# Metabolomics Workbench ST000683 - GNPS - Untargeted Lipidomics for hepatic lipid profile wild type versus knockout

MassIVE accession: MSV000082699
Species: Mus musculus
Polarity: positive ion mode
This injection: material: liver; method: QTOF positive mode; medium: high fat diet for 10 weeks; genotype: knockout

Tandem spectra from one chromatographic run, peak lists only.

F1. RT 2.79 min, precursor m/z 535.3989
strong (>30%): 535.400
medium (5-30%): 526.898 526.873 133.088 89.061
weak (<5%): 527.391 518.368 475.272 120.087 177.117 518.349 221.128 406.251 177.102 475.324 474.312 71.087 414.979 394.343 527.372 353.209 475.241

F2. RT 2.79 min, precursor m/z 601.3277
strong (>30%): 601.331
medium (5-30%): 71.062 592.918 133.084
weak (<5%): 177.113 541.260 89.059 416.248 541.344 584.413 416.281 593.427 323.143 415.239 541.179 539.251 309.190 363.798 599.449 599.520 565.324 475.025

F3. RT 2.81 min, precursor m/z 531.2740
strong (>30%): 531.273 119.085
medium (5-30%): 397.198 133.064 263.127 411.179
weak (<5%): 307.117 235.148 243.101 279.125 237.163 261.110 135.077 529.574

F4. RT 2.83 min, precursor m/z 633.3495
strong (>30%): 633.348 616.176
medium (5-30%): 571.173 498.145 555.140
weak (<5%): 492.386 103.089 615.156 557.155 603.176 573.146 59.064 531.270 616.354 556.150 102.127 511.152 574.177 615.193 355.247 631.325 433.153

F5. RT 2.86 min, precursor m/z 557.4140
strong (>30%): 540.259 557.413
medium (5-30%): 548.903 549.400 159.082 133.086 357.340 177.114 160.082
weak (<5%): 436.780 89.062 175.016 484.208 221.140 484.184 374.102 231.075 497.303 131.082 279.087 219.179 254.122

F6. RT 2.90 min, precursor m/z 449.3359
strong (>30%): 449.338 59.062
medium (5-30%): 432.332
weak (<5%): 431.280 171.150 133.071 88.111

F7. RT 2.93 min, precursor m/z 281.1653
strong (>30%): 151.028 150.026 149.023
medium (5-30%): 281.166 207.094 206.089
weak (<5%): 123.034 122.029 205.085 121.027

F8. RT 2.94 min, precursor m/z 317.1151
strong (>30%): 317.115
medium (5-30%): 256.962
weak (<5%): 257.266 102.091 257.112 197.079 282.163 214.949 199.101 300.189 300.225 283.118 258.252 98.977 59.061 95.088 282.235 239.088 142.090

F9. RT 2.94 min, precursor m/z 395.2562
strong (>30%): 395.257
medium (5-30%): 335.226 377.346 321.212
weak (<5%): 117.104 377.120 378.325 376.964 252.159 377.243 165.167 295.226 337.159 312.200 59.059 378.266 313.167

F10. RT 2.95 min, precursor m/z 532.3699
strong (>30%): 119.085 120.088 532.363
medium (5-30%): 398.203 133.066 264.132 263.127 412.175 397.200 473.303 530.591 308.117 134.068 307.115 235.152 397.214
weak (<5%): 411.188 473.279 497.368 261.120 91.051 135.080

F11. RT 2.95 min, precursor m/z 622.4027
strong (>30%): 622.400
medium (5-30%): 184.072 562.351
weak (<5%): 481.382 88.118 481.357 341.308 481.409 205.074 327.079 327.096

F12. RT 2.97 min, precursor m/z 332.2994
strong (>30%): 332.299 315.272
medium (5-30%): 314.286 267.272 61.015 297.272 266.286 297.249 185.112 297.230 149.060 123.119 95.090
weak (<5%): 249.254 207.095 265.252 81.072 315.226 91.057 239.228 286.891 83.090

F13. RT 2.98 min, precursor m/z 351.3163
strong (>30%): 209.165 351.315 143.155 167.119
medium (5-30%): 126.088 268.242 264.189 268.160 125.071 309.196 59.063 268.130 268.217 268.231 108.083 230.927 208.132 250.114 250.147 250.161 225.090 208.100

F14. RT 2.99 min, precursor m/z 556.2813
strong (>30%): 539.253 373.102
medium (5-30%): 357.069 159.080 483.193 371.229 371.099 539.426 356.072 372.105 223.067 521.119 355.069 266.997 281.050 225.062
weak (<5%): 231.075 283.047 539.297 269.102 554.685 209.030

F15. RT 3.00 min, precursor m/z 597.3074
strong (>30%): 597.311
medium (5-30%): 59.062 537.271
weak (<5%): 319.120 455.145 319.227 537.306 219.179 536.982 493.181 175.115 395.209 562.500 453.446 317.127 123.081

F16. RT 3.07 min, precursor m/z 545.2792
strong (>30%): 435.170 545.281
medium (5-30%): 229.004 183.040 379.109
weak (<5%): 165.034 184.073 485.095 144.944 361.093

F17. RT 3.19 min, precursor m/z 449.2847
strong (>30%): 367.282 59.062 389.256 449.284
medium (5-30%): 243.018 307.250 417.155 104.994 315.222 147.024
weak (<5%): 117.009 393.073 414.329

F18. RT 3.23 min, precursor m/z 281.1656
strong (>30%): 151.028 150.026 149.023 281.166
medium (5-30%): 207.090 206.089
weak (<5%): 121.030 205.084 122.031 123.035

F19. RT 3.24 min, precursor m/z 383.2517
strong (>30%): 323.226 383.255
medium (5-30%): 301.142
weak (<5%): 324.231

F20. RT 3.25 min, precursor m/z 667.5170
strong (>30%): 667.520
medium (5-30%): 607.498 323.227 309.211
weak (<5%): 383.248 301.141 649.498

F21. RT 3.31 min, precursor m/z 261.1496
strong (>30%): 98.977 99.979 140.000 160.002 201.067
medium (5-30%): 220.048 160.032 159.033 201.025 141.002 244.160 201.118 136.922 158.997 226.183 201.098 158.989
weak (<5%): 244.128

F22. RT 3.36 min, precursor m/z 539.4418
strong (>30%): 539.439
medium (5-30%): 59.062 495.300 365.230
weak (<5%): 413.261 261.103 479.197 463.251 261.119 521.359 495.284 456.222 381.205 59.085 184.070 522.392 521.396 184.083

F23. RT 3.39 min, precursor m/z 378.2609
strong (>30%): 378.260 100.113 361.331
medium (5-30%): 257.957 325.204 149.023 256.963 83.083
weak (<5%): 235.152 179.121 361.230 361.353 88.113 217.022 295.206 57.075 343.086 343.313 277.156 236.063 150.025

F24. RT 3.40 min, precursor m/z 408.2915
strong (>30%): 149.023 391.285 408.291
medium (5-30%): 167.034 279.158 136.043
weak (<5%): 113.133 261.151 349.242 71.087 81.070

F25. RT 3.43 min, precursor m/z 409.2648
strong (>30%): 149.022 392.289 150.026 349.243
medium (5-30%): 167.033 280.161 168.039
weak (<5%): 262.152 391.276 71.086 113.132 279.156 391.358 121.028

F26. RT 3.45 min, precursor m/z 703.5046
strong (>30%): 703.505
medium (5-30%): 301.141 425.331 694.995
weak (<5%): 184.071 662.299 133.085 177.111 695.504 89.059 686.428 341.350 659.195 643.183 643.318 221.142 385.347 643.270 643.292 643.467 85.098 313.325

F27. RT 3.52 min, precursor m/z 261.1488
strong (>30%): 98.976 160.036 99.979 158.994 140.000 159.024
medium (5-30%): 160.004 54.988 141.009 201.065 81.071 140.995 141.044 220.057 201.022 159.034
weak (<5%): 201.074 201.095 200.058

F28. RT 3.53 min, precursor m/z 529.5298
strong (>30%): 256.264 529.532

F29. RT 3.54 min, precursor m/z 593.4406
strong (>30%): 593.441
medium (5-30%): 584.930 585.426 133.086
weak (<5%): 177.112 89.061 458.785 265.163 341.340 353.219 199.123 221.141 355.797 576.904 591.553 397.232 131.073 385.377 576.357 183.214 533.203 71.087

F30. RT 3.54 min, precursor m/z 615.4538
strong (>30%): 615.453
medium (5-30%): 606.941 133.086 607.444
weak (<5%): 177.111 89.061 385.369 265.165 221.137 341.341 557.149 480.796 598.409 579.483 71.086 481.293 556.172 613.484 608.401 117.093 355.794 87.045
